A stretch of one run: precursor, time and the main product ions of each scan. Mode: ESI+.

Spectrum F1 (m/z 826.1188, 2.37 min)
622.0289 (999)
188.0690 (353)
623.0397 (202)
205.0978 (168)
189.0732 (147)
621.9724 (88)
159.0963 (47)
188.0297 (47)
288.0438 (44)
186.0815 (41)
146.0636 (39)
210.1322 (38)
419.1591 (36)
624.0243 (36)
276.1146 (34)
316.1293 (34)
343.1973 (34)
138.0455 (33)
162.0631 (31)
241.1290 (31)
336.0935 (31)
621.8732 (31)

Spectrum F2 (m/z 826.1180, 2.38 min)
622.0279 (999)
188.0713 (559)
205.0955 (181)
623.0266 (149)
189.0743 (95)
204.0843 (54)
159.0540 (31)
266.7335 (31)
173.1329 (31)
450.1247 (30)
568.1502 (29)
146.0584 (28)
128.0737 (28)
144.0862 (28)
298.0858 (28)
284.1010 (28)
404.1076 (28)
129.0998 (26)
240.0815 (26)
129.0582 (25)
139.0725 (25)
354.0700 (25)

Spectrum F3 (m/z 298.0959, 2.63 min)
136.0599 (999)
137.0629 (163)
207.1459 (115)
147.0629 (107)
91.0532 (95)
162.0560 (93)
179.1123 (90)
123.0530 (87)
110.0723 (79)
120.0817 (79)
105.0716 (78)
134.0991 (77)
199.0934 (73)
131.0524 (72)
160.0293 (70)
190.0622 (68)
152.0566 (66)
86.0851 (65)
167.1205 (65)
176.0474 (58)
119.0440 (57)
235.1421 (57)

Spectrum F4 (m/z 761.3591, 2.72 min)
526.2505 (999)
478.2521 (781)
508.2441 (309)
494.2264 (282)
317.1311 (244)
479.2606 (195)
235.0939 (182)
476.2117 (174)
527.2432 (173)
460.2327 (149)
359.1893 (133)
480.2668 (126)
221.1074 (122)
308.1442 (119)
206.1069 (113)
299.1211 (110)
205.0877 (104)
399.1692 (99)
495.2324 (93)
240.0830 (87)
496.2263 (86)
490.2217 (85)

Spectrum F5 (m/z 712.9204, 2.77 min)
403.2530 (999)
168.0427 (784)
622.0673 (467)
296.1962 (462)
203.1385 (300)
524.0903 (241)
86.0951 (160)
623.0684 (152)
404.2582 (145)
201.1226 (135)
192.0684 (121)
290.1716 (118)
345.1438 (97)
204.1440 (95)
315.2038 (91)
314.2013 (88)
186.0494 (88)
301.1499 (82)
296.1608 (79)
297.1903 (76)
315.1341 (74)
205.1288 (68)

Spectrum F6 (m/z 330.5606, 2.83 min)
162.0547 (999)
282.0292 (443)
264.0181 (194)
163.0578 (154)
256.0446 (147)
130.0873 (127)
246.0095 (121)
254.0337 (106)
224.0254 (103)
144.0440 (96)
190.0466 (96)
268.1920 (85)
208.0608 (68)
252.0214 (67)
283.0296 (64)
202.0197 (61)
300.0374 (61)
120.0424 (60)
238.0446 (58)
130.0644 (55)
184.1313 (53)
220.0227 (49)

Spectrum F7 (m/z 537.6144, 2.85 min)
208.0587 (999)
162.0550 (728)
453.0608 (708)
190.0501 (438)
282.0281 (245)
454.0636 (192)
471.0695 (178)
209.0612 (151)
455.0627 (119)
440.2586 (80)
283.0344 (71)
187.1435 (68)
215.1379 (55)
163.0536 (49)
175.1205 (49)
191.0510 (46)
329.1224 (46)
185.1572 (44)
143.1184 (39)
225.1608 (38)
454.2288 (36)
163.0415 (34)

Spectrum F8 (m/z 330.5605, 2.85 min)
162.0541 (999)
282.0284 (690)
264.0184 (270)
268.1914 (245)
163.0574 (160)
238.0390 (147)
130.0852 (138)
246.0086 (122)
283.0276 (104)
208.0579 (97)
134.0592 (74)
254.0372 (70)
190.0509 (67)
116.0489 (60)
202.0187 (60)
236.0214 (58)
300.0425 (52)
206.0144 (51)
208.0294 (49)
193.0551 (47)
84.0694 (45)
123.0540 (44)

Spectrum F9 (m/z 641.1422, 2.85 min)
208.0600 (999)
453.0615 (564)
230.0423 (518)
190.0492 (226)
162.0555 (153)
454.0622 (103)
471.0720 (90)
209.0625 (88)
472.0764 (25)
455.0574 (24)
457.0492 (22)

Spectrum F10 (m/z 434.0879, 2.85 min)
230.0414 (999)
208.0593 (278)
162.0545 (233)
190.0492 (211)
282.0265 (78)
209.0638 (54)
225.0714 (24)
163.0570 (24)
264.0125 (22)

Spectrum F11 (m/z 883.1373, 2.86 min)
469.0324 (999)
208.0588 (327)
468.0238 (317)
470.0356 (274)
424.0327 (168)
396.0439 (149)
471.0326 (75)
425.0392 (73)
467.0382 (63)
378.0345 (47)
467.9710 (46)
190.0522 (40)
392.0126 (34)
442.0510 (29)
438.0190 (29)
522.3203 (27)
393.0125 (27)
209.0594 (25)
397.0279 (24)
386.2306 (24)
675.0818 (24)
470.9687 (24)

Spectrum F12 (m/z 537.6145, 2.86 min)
208.0604 (999)
453.0602 (720)
162.0541 (643)
190.0483 (549)
454.0635 (249)
440.2571 (193)
471.0691 (162)
282.0251 (152)
191.0516 (108)
209.0662 (86)
163.0564 (78)
452.9695 (57)
472.0738 (52)
166.0440 (51)
294.2172 (51)
330.2027 (49)
246.0106 (47)
441.2567 (41)
455.0562 (34)
329.1344 (32)
311.1030 (30)
457.0545 (30)

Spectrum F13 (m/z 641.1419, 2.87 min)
208.0598 (999)
453.0598 (528)
230.0427 (346)
190.0496 (247)
162.0539 (122)
209.0632 (115)
454.0625 (94)
471.0731 (84)
455.0489 (31)
210.0692 (30)
437.0926 (29)
472.0839 (27)
457.0609 (26)

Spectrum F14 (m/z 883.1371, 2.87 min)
469.0323 (999)
468.0248 (318)
208.0587 (277)
470.0306 (236)
424.0371 (151)
396.0383 (115)
471.0427 (104)
467.0380 (81)
425.0413 (59)
190.0501 (58)
392.0120 (48)
469.9847 (35)
397.0455 (35)
438.0240 (32)
162.0595 (32)
378.0309 (28)
467.0810 (25)
442.0392 (24)
394.0271 (23)
422.0049 (23)
531.3410 (22)
375.0164 (21)

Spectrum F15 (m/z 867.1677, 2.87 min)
453.0576 (999)
208.0608 (572)
454.0600 (202)
471.0717 (178)
472.0662 (110)
455.0629 (92)
190.0461 (72)
453.2177 (70)
199.1462 (66)
162.0551 (64)
208.0203 (58)
494.0751 (53)
490.1961 (50)
259.1025 (47)
213.1275 (46)
455.2250 (43)
231.0986 (37)
288.1345 (37)
346.7037 (36)
160.1212 (36)
315.1048 (36)
179.0576 (35)

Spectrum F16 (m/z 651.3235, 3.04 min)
213.1218 (999)
214.1264 (131)
348.1287 (130)
330.1158 (127)
166.0842 (97)
393.1872 (91)
375.1925 (87)
280.1167 (86)
190.0531 (67)
185.1202 (63)
244.1275 (57)
214.0786 (57)
217.0882 (56)
329.1815 (56)
186.0856 (55)
349.1270 (54)
209.0924 (50)
487.2121 (49)
200.1013 (48)
302.1015 (48)
326.1989 (48)
212.1192 (47)

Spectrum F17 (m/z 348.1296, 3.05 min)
132.0449 (999)
330.1220 (251)
244.1088 (238)
137.0478 (128)
331.1211 (78)
216.1138 (76)
133.0498 (68)
313.0982 (46)
211.0884 (46)
180.0766 (44)
193.0066 (43)
158.0845 (42)
157.0956 (40)
147.0838 (38)
84.0802 (37)
329.1167 (34)
155.0738 (34)
158.0616 (32)
129.1020 (32)
173.1304 (32)
106.0655 (31)
120.0774 (30)

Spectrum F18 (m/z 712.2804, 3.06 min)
348.1299 (999)
330.1203 (983)
349.1353 (292)
331.1266 (220)
370.1156 (153)
173.1338 (60)
365.1566 (55)
350.1307 (53)
136.0790 (50)
258.1509 (47)
332.1185 (45)
316.1685 (45)
146.0825 (40)
197.1306 (38)
244.0009 (37)
332.0498 (36)
185.1230 (36)
199.0702 (36)
81.0727 (35)
187.0742 (35)
665.2567 (35)
424.2278 (34)

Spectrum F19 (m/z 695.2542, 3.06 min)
348.1323 (999)
330.1205 (859)
349.1263 (155)
331.1284 (124)
213.1204 (108)
201.1230 (106)
215.1271 (101)
622.0276 (89)
332.1335 (82)
439.2123 (74)
350.1334 (72)
345.1606 (70)
169.1006 (68)
305.0947 (67)
469.2042 (65)
439.1849 (64)
301.0922 (63)
95.0322 (62)
276.0431 (62)
301.1166 (62)
432.1386 (62)
322.1787 (62)

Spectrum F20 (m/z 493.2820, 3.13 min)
493.2820 (999)
192.0641 (109)
491.2405 (96)
216.0997 (92)
464.2506 (83)
136.0780 (83)
151.0411 (81)
185.1669 (81)
185.0889 (78)
229.1658 (78)
330.1243 (76)
190.0501 (75)
199.0767 (75)
171.1143 (75)
177.0525 (75)
205.0917 (73)
214.1115 (73)
105.0673 (73)
433.2736 (72)
299.1927 (71)
187.1502 (69)
185.1202 (66)

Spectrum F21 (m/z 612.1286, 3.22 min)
266.0323 (999)
421.0712 (920)
439.0826 (330)
248.0246 (272)
422.0710 (235)
146.0604 (233)
267.0337 (178)
284.0414 (163)
230.0104 (119)
192.0616 (103)
183.1100 (83)
440.0948 (82)
423.0807 (80)
201.1256 (67)
237.1259 (66)
147.0663 (64)
383.1575 (63)
284.0883 (56)
156.0771 (55)
213.1214 (55)
241.1098 (55)
265.9855 (55)

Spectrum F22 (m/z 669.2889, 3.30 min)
299.1287 (999)
175.0738 (430)
123.0437 (258)
176.0809 (247)
317.1379 (220)
199.1083 (122)
125.0536 (121)
226.1224 (120)
253.1213 (120)
137.0609 (113)
189.0914 (111)
184.0739 (107)
151.0735 (105)
175.1131 (101)
136.0755 (99)
422.1585 (95)
182.0832 (94)
149.0579 (92)
286.1362 (90)
200.1017 (88)
213.1219 (86)
207.1115 (83)

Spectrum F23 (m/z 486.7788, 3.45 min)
157.1316 (999)
300.1557 (647)
229.1193 (470)
179.1065 (449)
225.1143 (427)
175.1184 (377)
244.0568 (359)
461.2580 (351)
201.1247 (330)
100.0511 (326)
86.0971 (325)
185.1283 (320)
205.1223 (299)
239.1369 (266)
171.0905 (252)
173.1290 (247)
462.2469 (242)
484.2491 (240)
255.1031 (235)
269.1311 (235)
226.1194 (207)
257.1524 (185)

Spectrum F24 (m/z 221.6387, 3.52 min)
107.0483 (999)
206.1198 (181)
108.0541 (130)
162.0548 (77)
207.1193 (60)
112.1075 (37)
96.0446 (35)
95.0592 (35)
136.0879 (34)
92.0461 (32)
159.0473 (31)
149.0588 (31)
156.1226 (31)
103.0511 (30)
159.0830 (30)
137.0759 (30)
182.0798 (29)
178.1337 (29)

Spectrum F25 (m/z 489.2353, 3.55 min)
297.1089 (999)
255.1009 (903)
489.2389 (883)
298.1141 (294)
471.2213 (280)
219.0652 (270)
113.0729 (270)
354.1688 (256)
112.0854 (253)
215.0842 (249)
366.1699 (234)
409.1729 (225)
394.1573 (220)
256.1024 (218)
177.0502 (194)
257.0894 (166)
129.1128 (163)
136.0743 (159)
130.0985 (155)
145.0266 (146)
181.0481 (142)
208.0702 (140)

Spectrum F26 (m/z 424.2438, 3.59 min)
118.0867 (999)
100.0749 (594)
231.1705 (378)
110.0715 (140)
128.0722 (137)
119.0883 (134)
183.1113 (106)
197.1310 (100)
213.1590 (96)
241.1553 (89)
101.0772 (67)
215.1396 (67)
186.1357 (65)
120.0774 (65)
242.0333 (62)
171.0764 (60)
191.0680 (60)
255.1443 (59)
169.1344 (57)
130.0798 (56)
206.1040 (56)
137.0591 (55)

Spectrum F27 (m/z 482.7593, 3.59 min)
187.1432 (999)
215.1393 (597)
425.2161 (196)
300.1143 (165)
273.1307 (127)
188.1428 (123)
480.2328 (88)
173.1285 (83)
166.0877 (78)
210.0912 (77)
481.2174 (77)
213.0901 (76)
201.1234 (75)
289.1781 (66)
227.1867 (65)
426.2157 (64)
463.1978 (63)
223.1428 (62)
175.1190 (60)
324.1574 (59)
321.1659 (59)
86.0978 (57)

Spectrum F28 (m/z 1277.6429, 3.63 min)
639.3249 (999)
621.3123 (357)
640.3310 (316)
622.3181 (107)
585.2912 (87)
641.3336 (73)
263.1352 (61)
603.3199 (42)
555.2829 (41)
623.3163 (39)
524.2509 (26)
586.2969 (22)
556.2833 (21)

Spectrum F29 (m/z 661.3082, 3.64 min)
661.3045 (999)
617.2787 (225)
497.2409 (142)
499.2443 (134)
263.1436 (131)
455.2269 (115)
541.2623 (114)
215.1429 (112)
177.0515 (109)
564.2485 (106)
197.1270 (98)
228.1356 (96)
218.1101 (95)
187.1022 (94)
453.2040 (85)
295.1634 (84)
136.0785 (81)
110.0680 (81)
398.2053 (80)
153.0625 (79)
267.1739 (78)
618.2778 (76)

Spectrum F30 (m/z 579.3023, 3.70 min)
176.0910 (999)
289.1754 (302)
317.1736 (254)
263.1414 (125)
120.0804 (117)
116.0727 (93)
177.0916 (91)
130.0893 (90)
203.1046 (85)
290.1775 (67)
237.1244 (65)
253.1448 (64)
211.1347 (60)
264.1392 (54)
166.0876 (54)
185.1623 (53)
215.0826 (49)
301.1031 (45)
227.1768 (44)
317.1415 (42)
132.1040 (41)
225.1595 (41)

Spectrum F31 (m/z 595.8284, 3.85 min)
187.1441 (999)
462.2710 (415)
263.1389 (349)
215.1407 (293)
463.2713 (234)
147.1143 (181)
120.0844 (176)
373.2852 (159)
208.0634 (124)
188.1493 (113)
593.3411 (110)
305.1664 (108)
311.1544 (107)
480.2496 (105)
331.1736 (104)
192.0861 (103)
229.1252 (99)
333.1739 (97)
338.2507 (95)
364.2105 (95)
341.1826 (94)
313.1565 (93)

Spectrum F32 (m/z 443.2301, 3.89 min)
206.1154 (999)
107.0494 (287)
207.1176 (206)
120.0448 (168)
295.2030 (154)
225.0894 (147)
278.1776 (142)
267.1006 (120)
226.0844 (101)
130.1201 (97)
114.1063 (95)
285.1077 (76)
187.1385 (75)
235.1432 (72)
171.1093 (72)
443.2283 (71)
175.1193 (67)
180.1045 (66)
137.0557 (61)
247.1827 (61)
161.0986 (55)
208.1555 (55)

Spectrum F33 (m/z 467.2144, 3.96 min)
467.2145 (999)
206.1197 (158)
244.0952 (136)
235.1175 (86)
120.0797 (85)
353.2558 (82)
137.0747 (82)
110.0699 (79)
119.0488 (79)
130.0903 (79)
404.3006 (78)
150.0786 (75)
227.1474 (73)
249.1743 (72)
180.0948 (69)
149.1281 (69)
186.1015 (68)
156.0761 (67)
116.0693 (64)
436.2676 (63)
133.0996 (63)
258.1082 (62)

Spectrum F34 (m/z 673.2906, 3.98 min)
673.2906 (999)
344.1712 (935)
469.2554 (326)
343.1633 (282)
548.2073 (249)
345.1744 (180)
470.2603 (78)
549.2087 (75)
468.2485 (48)
550.2045 (33)
325.1439 (26)
303.1716 (22)
287.0836 (21)
471.2603 (21)
284.1582 (20)
451.2363 (19)
328.1857 (19)

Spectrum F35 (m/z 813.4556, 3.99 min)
313.1482 (999)
242.1114 (848)
575.3277 (489)
592.3144 (399)
723.4091 (230)
589.3022 (225)
314.1556 (214)
804.4412 (212)
703.3806 (205)
576.3398 (193)
610.3179 (187)
593.3349 (142)
611.3203 (132)
510.3284 (103)
576.2561 (102)
280.1672 (94)
411.2538 (92)
298.1779 (78)
305.1854 (78)
493.2390 (75)
243.1118 (74)
285.1573 (72)

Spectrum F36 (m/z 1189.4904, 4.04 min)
498.2896 (999)
480.2805 (474)
462.2656 (331)
499.2896 (269)
1013.5867 (261)
1111.5492 (228)
516.2905 (188)
1031.5903 (170)
1112.5441 (170)
463.2671 (133)
498.2365 (132)
514.2829 (129)
481.2805 (110)
1032.5967 (99)
1109.5406 (91)
996.5983 (88)
500.2935 (78)
1015.5787 (76)
1030.5614 (75)
346.1710 (71)
478.2480 (71)
517.3043 (70)

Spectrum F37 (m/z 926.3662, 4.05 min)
462.2663 (999)
480.2768 (787)
498.2881 (773)
463.2696 (328)
481.2791 (205)
499.2925 (198)
337.2508 (110)
464.2703 (95)
500.2890 (90)
482.2745 (66)
478.2588 (54)
596.2543 (40)
496.2745 (37)
295.0952 (37)
516.2990 (35)
514.2883 (30)
597.2697 (25)
313.1022 (22)

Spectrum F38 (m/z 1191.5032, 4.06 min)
498.2914 (999)
480.2723 (554)
462.2636 (308)
1111.5516 (308)
1013.5822 (225)
1031.6133 (214)
499.2964 (208)
516.3032 (181)
1112.5483 (162)
337.2610 (139)
1032.5919 (130)
463.2609 (129)
1014.5681 (127)
651.3695 (126)
482.2902 (125)
1191.4900 (120)
1113.5447 (114)
518.3105 (106)
1015.5742 (95)
1093.5157 (88)
478.2682 (79)
596.2564 (79)

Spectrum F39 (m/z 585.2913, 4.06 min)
166.0487 (999)
187.1413 (241)
295.1609 (209)
138.0561 (133)
585.2886 (120)
277.1495 (98)
122.0613 (80)
170.1154 (66)
120.0788 (65)
344.1221 (61)
126.0536 (56)
121.0713 (51)
237.1620 (50)
323.1484 (49)
167.0526 (48)
210.1206 (47)
233.1647 (47)
86.0944 (46)
230.0809 (45)
377.2270 (44)
187.1111 (43)
352.1307 (41)

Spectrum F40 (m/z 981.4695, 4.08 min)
651.3584 (999)
652.3621 (392)
597.3264 (376)
633.3479 (296)
567.3143 (202)
500.2750 (141)
482.2626 (134)
615.3354 (123)
598.3304 (112)
634.3514 (110)
489.3046 (97)
568.3184 (93)
518.2839 (92)
536.2939 (89)
653.3672 (86)
229.1554 (75)
405.2000 (73)
452.2520 (65)
369.1781 (63)
616.3384 (50)
423.2053 (49)
374.2372 (37)

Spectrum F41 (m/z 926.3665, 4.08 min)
462.2668 (999)
480.2775 (623)
498.2883 (531)
463.2713 (240)
481.2809 (173)
499.2896 (130)
337.2513 (128)
464.2663 (89)
482.2813 (69)
500.2921 (63)
596.2465 (32)
516.3031 (31)
465.2660 (26)
478.2610 (25)
651.3556 (25)
501.2901 (23)
462.1521 (22)
597.3387 (22)
420.2214 (20)

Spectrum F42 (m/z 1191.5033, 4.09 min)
498.2881 (999)
462.2668 (581)
516.2927 (345)
499.2897 (336)
480.2797 (297)
651.3541 (289)
1013.5853 (252)
1111.5385 (242)
1112.5599 (230)
1031.6100 (228)
1014.5879 (191)
481.2843 (183)
500.2941 (145)
1093.5437 (139)
1113.5532 (123)
1015.5930 (122)
652.3641 (120)
633.3652 (114)
463.2681 (101)
377.1939 (90)
1191.4934 (88)
578.2392 (81)

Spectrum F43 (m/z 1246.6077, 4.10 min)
651.3621 (999)
652.3601 (396)
633.3572 (132)
597.3323 (71)
653.3706 (71)
567.3085 (53)
634.3504 (47)
651.2384 (37)
615.3430 (36)
498.2863 (31)
598.3257 (29)
652.2882 (28)
635.3425 (27)
518.2872 (21)

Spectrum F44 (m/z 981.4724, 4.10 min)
651.3596 (999)
480.2773 (754)
462.2693 (751)
498.2897 (679)
463.2678 (391)
633.3549 (378)
652.3577 (373)
597.3278 (370)
567.3167 (352)
482.2684 (256)
499.2876 (222)
369.1790 (215)
481.2852 (202)
634.3516 (189)
500.2738 (184)
464.2689 (169)
452.2575 (153)
518.2827 (149)
615.3357 (141)
598.3290 (132)
490.3081 (104)
653.3690 (101)

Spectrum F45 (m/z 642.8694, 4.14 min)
212.1015 (999)
295.1395 (873)
215.1374 (413)
408.2189 (412)
313.1479 (370)
136.0748 (357)
184.1081 (326)
409.2071 (310)
187.1427 (230)
195.0774 (217)
385.2495 (216)
381.2092 (209)
426.2334 (204)
296.1241 (190)
462.2621 (165)
272.1740 (165)
312.1905 (153)
278.1151 (146)
263.1359 (141)
294.1767 (140)
181.0927 (134)
634.3619 (134)

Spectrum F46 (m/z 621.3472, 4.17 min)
540.0063 (999)
477.9883 (385)
311.1748 (329)
558.0168 (296)
475.9923 (287)
339.1687 (225)
455.9876 (174)
393.9705 (155)
234.1111 (150)
252.1212 (146)
329.1853 (145)
413.9771 (136)
541.0086 (120)
351.9607 (107)
237.1572 (103)
148.0043 (101)
357.1807 (96)
415.9727 (94)
312.1794 (84)
347.1965 (83)
331.9550 (81)
289.9427 (75)

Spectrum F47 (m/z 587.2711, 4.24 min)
297.1448 (999)
120.0810 (399)
166.0493 (368)
214.0716 (317)
183.0750 (222)
229.0816 (184)
325.1378 (183)
298.1446 (177)
299.1540 (156)
116.0677 (131)
251.1346 (125)
138.0538 (120)
263.1362 (118)
140.0725 (109)
277.1582 (101)
119.0837 (99)
137.0628 (85)
186.0695 (84)
211.1353 (82)
199.1134 (81)
166.0837 (79)
229.0504 (78)

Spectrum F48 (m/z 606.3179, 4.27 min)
206.1187 (999)
277.1900 (470)
424.2589 (299)
458.2648 (222)
466.2325 (217)
177.0498 (211)
359.1604 (179)
263.1363 (170)
116.0680 (161)
222.1098 (159)
207.1174 (135)
202.1025 (133)
120.0825 (132)
459.2643 (114)
204.0860 (109)
313.1659 (109)
252.1455 (106)
441.2423 (105)
200.0876 (102)
606.3094 (100)
223.1166 (100)
440.2280 (98)

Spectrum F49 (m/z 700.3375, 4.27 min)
450.1685 (999)
698.3219 (754)
451.1751 (676)
700.3397 (663)
576.2564 (354)
575.2498 (342)
573.2428 (296)
574.2499 (245)
452.1740 (224)
303.1666 (156)
301.1517 (124)
462.2639 (107)
271.1464 (85)
410.1736 (84)
277.2167 (80)
408.1557 (80)
249.1559 (76)
180.1028 (74)
302.1643 (71)
116.0735 (69)
283.1300 (62)
120.0842 (58)

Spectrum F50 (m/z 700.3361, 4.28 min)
450.1701 (999)
700.3408 (722)
698.3201 (612)
451.1805 (539)
576.2686 (254)
575.2489 (247)
573.2343 (194)
301.1546 (177)
452.1753 (176)
574.2560 (125)
302.1584 (112)
277.2162 (95)
303.1731 (93)
311.0812 (92)
408.1564 (80)
410.1729 (77)
263.1356 (70)
271.1383 (67)
303.1376 (63)
177.0495 (61)
229.1590 (59)
577.2620 (58)

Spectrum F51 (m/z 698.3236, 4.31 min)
450.1696 (999)
698.3149 (426)
573.2384 (264)
451.1745 (243)
574.2413 (141)
301.1555 (112)
300.1554 (101)
302.1556 (87)
303.1711 (72)
452.1766 (70)
299.1363 (63)
180.1007 (61)
408.1674 (60)
241.1349 (58)
413.2489 (51)
453.1548 (48)
682.3403 (47)
410.1754 (47)
229.1219 (45)
340.1811 (44)
225.1271 (43)
573.1757 (43)

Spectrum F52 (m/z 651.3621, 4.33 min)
280.1157 (999)
359.1942 (307)
229.1520 (289)
393.1977 (283)
387.1927 (262)
339.1670 (228)
369.1819 (224)
212.1262 (218)
264.1207 (209)
282.1328 (176)
598.3660 (147)
341.1869 (143)
311.1753 (136)
261.1605 (134)
395.2125 (127)
281.1210 (124)
116.0716 (123)
394.2106 (116)
405.2023 (105)
421.2002 (105)
267.1631 (104)
303.1698 (94)

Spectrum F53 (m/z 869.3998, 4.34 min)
603.2346 (999)
309.0774 (342)
604.2404 (291)
575.2427 (243)
425.1669 (226)
177.0564 (216)
267.1753 (195)
576.2421 (162)
433.1693 (151)
265.1549 (146)
462.2622 (117)
605.2499 (98)
235.1459 (95)
463.1760 (91)
147.1155 (90)
359.1788 (88)
263.1296 (88)
303.1693 (87)
201.0605 (85)
315.1321 (82)
324.2290 (75)
617.2543 (75)

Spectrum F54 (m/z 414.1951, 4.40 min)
151.0747 (999)
191.1053 (134)
126.0235 (113)
152.0773 (92)
95.0873 (71)
177.0555 (64)
163.0743 (63)
139.1110 (56)
137.0579 (55)
123.0809 (54)
121.0620 (47)
145.0278 (44)
147.0821 (43)
175.0748 (43)
173.0989 (43)
105.0708 (41)
110.0709 (40)
116.0715 (38)
177.0858 (38)
183.1114 (37)
178.0525 (36)
147.1166 (36)

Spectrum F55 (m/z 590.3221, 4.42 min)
206.1164 (999)
424.2598 (475)
277.1897 (457)
442.2690 (344)
425.2560 (144)
207.1212 (108)
220.1332 (95)
443.2749 (89)
278.1924 (79)
426.2547 (76)
120.0818 (57)
149.0580 (55)
187.1419 (43)
294.2140 (42)
590.3215 (36)
263.1398 (28)
107.0482 (26)
112.1133 (25)
294.0570 (21)
161.0587 (21)
186.1095 (21)
184.0991 (20)

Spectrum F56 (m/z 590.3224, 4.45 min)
206.1171 (999)
277.1899 (459)
424.2595 (394)
442.2693 (250)
207.1212 (159)
425.2518 (133)
220.1323 (109)
443.2719 (79)
278.1950 (67)
107.0492 (59)
149.0593 (46)
205.1323 (38)
426.2516 (35)
590.3229 (23)
344.1746 (23)
120.0801 (23)
223.1450 (22)

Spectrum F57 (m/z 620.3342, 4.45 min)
250.1060 (999)
540.0071 (684)
206.1168 (558)
277.1915 (495)
477.9914 (389)
454.2724 (373)
363.1896 (332)
472.2808 (306)
466.2291 (263)
558.0160 (262)
229.1568 (196)
393.9691 (192)
475.9948 (168)
373.1781 (155)
455.2630 (148)
467.2375 (145)
251.1111 (139)
391.1867 (129)
455.9930 (126)
473.2835 (116)
331.9579 (108)
291.9378 (103)

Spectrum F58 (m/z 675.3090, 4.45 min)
383.1270 (999)
180.1024 (883)
384.1309 (181)
229.1544 (111)
181.1055 (101)
241.1211 (76)
206.1192 (75)
263.1440 (74)
333.0925 (74)
243.1397 (72)
278.1966 (72)
303.1649 (70)
471.2793 (70)
470.2793 (69)
385.1235 (69)
274.1687 (67)
153.1014 (67)
227.1400 (63)
209.1295 (61)
217.1134 (61)
138.0966 (60)
285.1145 (60)

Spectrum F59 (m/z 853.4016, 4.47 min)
323.0896 (999)
617.2497 (992)
587.2404 (958)
439.1889 (540)
588.2421 (479)
371.2547 (324)
589.2486 (313)
353.2457 (288)
315.1296 (235)
618.2560 (223)
853.4091 (201)
559.2433 (172)
463.1839 (170)
354.2521 (139)
372.2614 (139)
389.2688 (130)
422.1622 (128)
324.0924 (107)
440.1883 (101)
590.2571 (94)
267.1693 (92)
493.1867 (84)

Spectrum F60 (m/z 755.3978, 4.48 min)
371.2567 (999)
353.2470 (634)
372.2588 (250)
389.2697 (207)
335.2353 (170)
378.1552 (139)
354.2493 (134)
390.2688 (96)
245.1541 (65)
271.1682 (65)
343.2617 (59)
271.0935 (55)
253.0853 (53)
387.2537 (45)
369.2451 (38)
295.0927 (37)
187.1134 (36)
317.2229 (36)
209.0786 (34)
311.1979 (34)
175.1111 (32)
143.0871 (32)

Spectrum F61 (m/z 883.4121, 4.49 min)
617.2501 (999)
323.0896 (589)
439.1853 (364)
618.2524 (343)
589.2536 (204)
315.1340 (123)
324.0941 (119)
440.1886 (109)
493.1987 (106)
619.2521 (94)
422.1594 (90)
250.1421 (80)
590.2568 (69)
883.4128 (64)
267.1699 (64)
615.2361 (49)
298.1061 (37)
494.2006 (36)
347.1577 (30)
437.1694 (28)
423.1628 (27)
421.1764 (20)

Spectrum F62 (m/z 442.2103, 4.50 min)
177.0542 (999)
137.0588 (242)
250.1432 (197)
265.1528 (155)
267.1681 (142)
323.0903 (136)
145.0273 (118)
178.0596 (94)
371.2606 (63)
422.1617 (61)
201.0544 (60)
179.0695 (56)
439.1822 (52)
298.1096 (40)
440.1893 (37)
353.2485 (35)
299.1143 (31)
131.0831 (29)
369.2418 (28)
291.0623 (28)
251.1517 (26)
405.3076 (25)

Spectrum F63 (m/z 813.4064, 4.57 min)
237.1601 (999)
813.4022 (619)
220.1331 (343)
238.1609 (278)
648.3254 (158)
577.2493 (144)
673.3574 (93)
429.2005 (90)
219.1477 (81)
665.3552 (75)
221.1381 (64)
647.3358 (60)
412.1693 (58)
341.1048 (54)
795.3850 (53)
462.2667 (52)
455.2154 (51)
579.2674 (50)
649.3290 (49)
559.2454 (48)
650.3289 (43)
430.2005 (43)

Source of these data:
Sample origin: Mus musculus
Mass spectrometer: maXis
Preparation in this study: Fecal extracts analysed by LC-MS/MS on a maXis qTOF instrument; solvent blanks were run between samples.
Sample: method: maXis qTOF, LC-MS/MS; time: before antibiotics; treatment: antibiotics (ampicillin, vancomycin, neomycin, metronidazole) and bile acid gavage; material: feces
Data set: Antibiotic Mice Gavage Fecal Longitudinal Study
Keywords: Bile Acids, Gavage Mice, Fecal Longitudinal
